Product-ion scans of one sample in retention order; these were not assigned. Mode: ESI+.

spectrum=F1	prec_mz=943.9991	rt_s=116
# mz	int
490.793	12
502.320	12
549.930	11
618.470	10
669.924	7
686.347	8
738.575	14
747.749	5
800.708	8
829.174	11
854.111	7
858.051	6
882.109	6
943.991	100

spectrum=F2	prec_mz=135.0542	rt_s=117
# mz	int
86.042	11
88.939	8
91.054	12
92.019	9
103.901	4
104.033	12
109.986	9
115.964	8
135.051	100

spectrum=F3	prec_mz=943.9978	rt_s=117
# mz	int
191.063	14
383.055	20
600.772	14
646.726	9
649.014	14
649.338	14
659.284	2
685.950	13
703.865	13
833.790	9
851.694	12
882.162	14
922.033	12
943.992	100

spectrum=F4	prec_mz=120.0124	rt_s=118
# mz	int
96.879	49
97.992	40
106.036	38
120.014	100

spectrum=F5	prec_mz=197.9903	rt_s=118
# mz	int
110.007	39
124.998	26
134.899	42
138.960	44
156.963	75
158.004	100
167.148	38
170.012	33
172.879	32
174.972	87
176.970	95
180.957	44
184.960	37
194.038	43

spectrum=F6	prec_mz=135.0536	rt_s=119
# mz	int
97.994	20
108.080	19
116.927	16
124.015	25
124.046	21
124.969	20
125.005	20
135.054	100

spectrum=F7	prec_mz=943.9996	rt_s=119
# mz	int
325.110	21
414.051	37
502.164	16
521.379	30
642.393	23
648.760	25
661.748	17
685.966	18
729.619	18
763.702	19
791.386	23
830.096	18
831.844	22
943.989	100

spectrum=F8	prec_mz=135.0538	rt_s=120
# mz	int
74.926	4
98.989	12
107.918	10
115.004	8
116.928	12
124.039	2
124.998	4
135.053	100

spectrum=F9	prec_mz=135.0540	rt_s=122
# mz	int
93.082	11
123.962	9
124.053	12
124.971	10
127.037	3
135.053	100

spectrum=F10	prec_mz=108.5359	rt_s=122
# mz	int
89.516	11
98.512	100
100.031	47

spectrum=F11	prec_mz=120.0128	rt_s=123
# mz	int
78.990	33
79.244	18
90.525	28
96.999	29
99.645	10
107.516	27
120.010	100

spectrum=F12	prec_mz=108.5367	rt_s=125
# mz	int
88.506	46
97.515	33
98.510	100
98.651	7
98.689	9
98.776	17
98.825	15
99.033	18

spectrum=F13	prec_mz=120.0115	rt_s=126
# mz	int
78.984	32
97.128	4
102.017	41
120.011	100

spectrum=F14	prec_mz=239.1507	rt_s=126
# mz	int
109.103	30
123.126	41
133.088	33
168.986	26
172.976	24
175.823	22
176.102	29
197.081	35
216.993	29
222.038	12
227.152	15
239.152	100

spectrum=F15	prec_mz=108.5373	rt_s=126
# mz	int
87.004	37
98.511	100
98.529	46
99.530	45
101.550	23
105.537	45

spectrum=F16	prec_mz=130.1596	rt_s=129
# mz	int
109.000	22
116.932	21
127.007	29
130.159	100

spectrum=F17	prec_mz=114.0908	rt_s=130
# mz	int
86.061	31
95.017	23
114.091	100

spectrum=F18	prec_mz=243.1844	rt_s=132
# mz	int
102.090	17
123.117	8
150.145	11
184.166	11
203.851	7
220.958	15
243.184	100

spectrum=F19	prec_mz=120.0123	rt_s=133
# mz	int
78.987	21
91.948	3
97.032	27
109.147	19
120.013	100

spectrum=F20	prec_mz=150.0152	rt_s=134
# mz	int
88.016	30
117.958	52
128.016	40
132.004	34
132.046	40
150.016	100

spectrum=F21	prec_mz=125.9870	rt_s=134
# mz	int
99.076	82
102.987	100
125.985	80

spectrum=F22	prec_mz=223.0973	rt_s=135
# mz	int
84.961	30
86.098	21
97.065	23
179.001	18
180.115	35
192.029	24
195.023	14
199.051	24
200.000	38
207.140	25
212.035	37
215.020	28
216.964	15
223.097	100

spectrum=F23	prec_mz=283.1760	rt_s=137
# mz	int
89.059	100
99.080	24
133.078	25
138.048	26
155.177	29
177.115	31
177.141	45
185.155	26
221.135	21
247.239	21
265.149	25
266.099	26
267.200	35
283.176	48

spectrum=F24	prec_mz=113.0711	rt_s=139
# mz	int
76.077	41
86.060	100
101.012	53
113.067	54

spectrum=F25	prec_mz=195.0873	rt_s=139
# mz	int
82.028	13
133.048	11
135.057	12
135.110	18
136.054	14
136.078	9
138.064	12
150.062	21
175.978	12
195.090	100

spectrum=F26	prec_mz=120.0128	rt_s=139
# mz	int
78.986	32
96.997	47
106.030	34
113.006	20
115.006	29
120.012	100

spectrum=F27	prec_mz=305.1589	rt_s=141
# mz	int
137.059	35
164.112	47
179.063	52
193.106	46
232.068	34
241.049	31
250.043	36
261.097	34
263.219	38
264.903	29
266.060	36
268.065	46
275.086	48
305.155	100

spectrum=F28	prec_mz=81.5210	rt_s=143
# mz	int
79.017	100
79.524	47

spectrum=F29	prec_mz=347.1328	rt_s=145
# mz	int
125.060	33
140.154	42
145.046	33
153.051	81
185.083	100
186.085	44
187.125	31
214.108	30
214.140	43
255.097	58
275.178	34
320.914	40
329.071	51
338.888	35

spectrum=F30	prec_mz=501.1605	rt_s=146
# mz	int
185.077	10
286.278	11
293.167	10
303.098	9
317.089	12
317.127	16
343.042	9
369.121	12
404.972	11
412.434	13
439.106	15
455.264	9
457.219	13
501.158	100

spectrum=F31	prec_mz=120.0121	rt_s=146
# mz	int
78.982	39
106.032	46
118.031	47
120.011	100

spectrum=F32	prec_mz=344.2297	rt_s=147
# mz	int
110.020	43
127.108	51
163.075	40
177.108	39
178.013	43
183.145	46
185.082	72
214.117	38
221.138	32
259.115	38
268.065	50
287.224	48
327.200	100
328.207	43

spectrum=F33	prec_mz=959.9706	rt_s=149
# mz	int
291.198	26
295.077	33
348.155	22
501.157	25
592.761	27
649.217	25
714.787	27
733.966	22
750.640	29
822.926	22
839.077	22
841.810	24
850.169	31
959.958	100

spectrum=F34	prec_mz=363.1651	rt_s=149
# mz	int
95.081	36
152.950	35
165.067	31
194.075	42
199.108	35
222.118	39
232.071	33
249.955	40
250.083	32
295.025	40
302.897	32
305.158	60
306.159	33
363.163	100

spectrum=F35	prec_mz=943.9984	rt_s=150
# mz	int
432.852	26
486.765	21
515.195	21
594.971	21
688.751	20
722.994	20
733.756	20
783.891	20
792.417	21
811.414	26
867.245	23
892.085	22
940.966	21
943.997	100

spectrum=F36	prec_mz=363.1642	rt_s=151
# mz	int
155.078	20
167.081	21
174.087	19
181.083	21
195.104	21
260.317	18
266.966	27
289.886	23
297.188	22
305.165	21
306.152	17
310.917	23
343.222	18
363.167	100

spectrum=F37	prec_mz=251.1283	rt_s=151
# mz	int
107.968	43
205.079	38
216.940	35
228.053	35
228.846	48
247.048	23
251.130	100

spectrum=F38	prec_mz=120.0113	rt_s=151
# mz	int
78.966	34
78.984	35
117.938	42
120.011	100

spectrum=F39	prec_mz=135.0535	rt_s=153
# mz	int
106.966	23
115.968	20
124.969	20
135.053	100

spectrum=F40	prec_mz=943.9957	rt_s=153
# mz	int
282.130	27
413.178	18
423.117	15
424.173	17
498.494	15
520.712	20
545.350	26
556.428	17
588.478	15
671.175	17
749.833	17
778.038	18
800.617	16
943.988	100

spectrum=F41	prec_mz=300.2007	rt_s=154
# mz	int
99.049	31
123.113	31
143.096	34
193.145	37
202.105	29
208.942	30
216.118	35
225.021	39
228.976	45
234.179	47
239.240	38
250.155	75
257.247	74
300.198	100

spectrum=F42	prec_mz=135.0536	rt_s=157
# mz	int
93.493	23
135.056	100

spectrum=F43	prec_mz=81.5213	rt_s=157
# mz	int
79.019	100
80.017	45
81.519	12

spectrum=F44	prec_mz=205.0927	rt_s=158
# mz	int
161.064	34
164.982	17
171.105	22
183.080	29
205.092	100

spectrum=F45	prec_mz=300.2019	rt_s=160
# mz	int
102.093	15
123.115	8
160.071	8
184.169	7
193.138	53
193.178	8
194.137	8
202.109	30
216.122	12
240.925	8
261.917	8
276.900	9
278.909	7
300.198	100

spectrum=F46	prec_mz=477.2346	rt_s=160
# mz	int
134.044	12
143.851	18
185.136	12
209.092	13
223.068	18
261.901	17
268.052	12
323.213	14
398.097	19
405.028	17
414.679	20
428.238	12
457.091	14
477.229	100

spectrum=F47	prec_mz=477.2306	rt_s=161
# mz	int
135.052	27
182.080	24
221.117	24
231.024	30
313.201	24
327.111	21
331.145	23
361.771	25
376.880	25
400.872	27
409.906	25
421.813	26
432.844	19
477.230	100

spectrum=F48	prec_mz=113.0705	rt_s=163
# mz	int
86.063	47
88.982	38
90.123	18
91.018	38
110.015	31
113.071	100

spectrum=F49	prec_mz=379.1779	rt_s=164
# mz	int
113.031	8
212.076	10
215.096	10
238.090	10
275.059	7
290.001	9
290.964	7
320.198	12
350.407	9
361.171	15
362.180	16
377.138	11
377.190	18
379.175	100

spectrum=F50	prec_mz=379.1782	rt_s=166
# mz	int
90.978	10
185.074	8
230.281	11
331.985	10
339.888	13
340.401	10
340.849	13
351.014	10
355.927	13
357.949	9
362.164	8
368.880	14
377.178	21
379.177	100

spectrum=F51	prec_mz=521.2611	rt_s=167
# mz	int
157.085	85
233.111	63
253.089	100
306.319	72
317.204	78
335.939	75
337.044	78
362.209	63
409.965	69
430.471	91
431.949	50
436.724	76
448.941	66
519.006	69

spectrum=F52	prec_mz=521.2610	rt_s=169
# mz	int
86.096	18
236.895	19
251.094	13
309.072	14
362.183	15
382.961	16
485.156	13
488.082	20
498.499	40
502.162	15
504.319	21
507.505	15
509.989	15
521.253	100

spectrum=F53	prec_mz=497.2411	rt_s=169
# mz	int
231.045	14
237.140	20
328.007	19
424.439	17
427.115	17
437.231	20
437.265	13
453.195	15
480.750	15
494.912	14
495.129	15
495.237	100
495.297	14
497.234	37

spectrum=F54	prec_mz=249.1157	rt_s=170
# mz	int
171.079	18
183.083	19
188.084	15
189.100	15
197.914	14
203.067	22
216.068	18
220.946	14
226.973	15
227.113	24
230.990	14
231.067	17
233.066	17
249.115	100

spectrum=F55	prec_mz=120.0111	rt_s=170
# mz	int
97.028	46
120.012	100

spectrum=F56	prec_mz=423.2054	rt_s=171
# mz	int
155.852	5
175.135	5
215.887	5
250.108	6
290.147	5
305.168	6
323.159	5
323.921	7
332.206	6
369.135	6
393.132	6
405.191	7
421.203	10
423.202	100

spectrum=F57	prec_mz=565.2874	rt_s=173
# mz	int
149.084	8
239.138	7
259.130	7
285.116	11
336.121	8
365.086	10
373.128	9
390.125	7
392.860	7
407.272	8
479.055	12
494.429	8
505.471	7
565.283	100

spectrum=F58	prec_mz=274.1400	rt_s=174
# mz	int
155.070	80
173.934	79
180.947	74
198.934	67
205.082	85
210.079	67
217.037	71
227.086	79
230.936	75
231.014	64
252.878	100
255.169	74
257.022	84
257.982	84

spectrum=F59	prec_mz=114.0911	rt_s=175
# mz	int
86.060	63
97.061	25
114.093	100

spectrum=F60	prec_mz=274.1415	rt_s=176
# mz	int
89.059	78
187.986	78
198.959	48
213.105	44
214.012	45
232.862	75
233.066	64
249.917	47
250.940	61
272.135	100

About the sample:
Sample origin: Homo sapiens
Mass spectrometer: maXis
Material: hand skin swab
Clinical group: healthy
Extract: ethanol-water (1:1)
Method: C18 reverse phase, ESI positive, maXis
Project: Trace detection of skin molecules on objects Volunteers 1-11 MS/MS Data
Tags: proteomics
Repository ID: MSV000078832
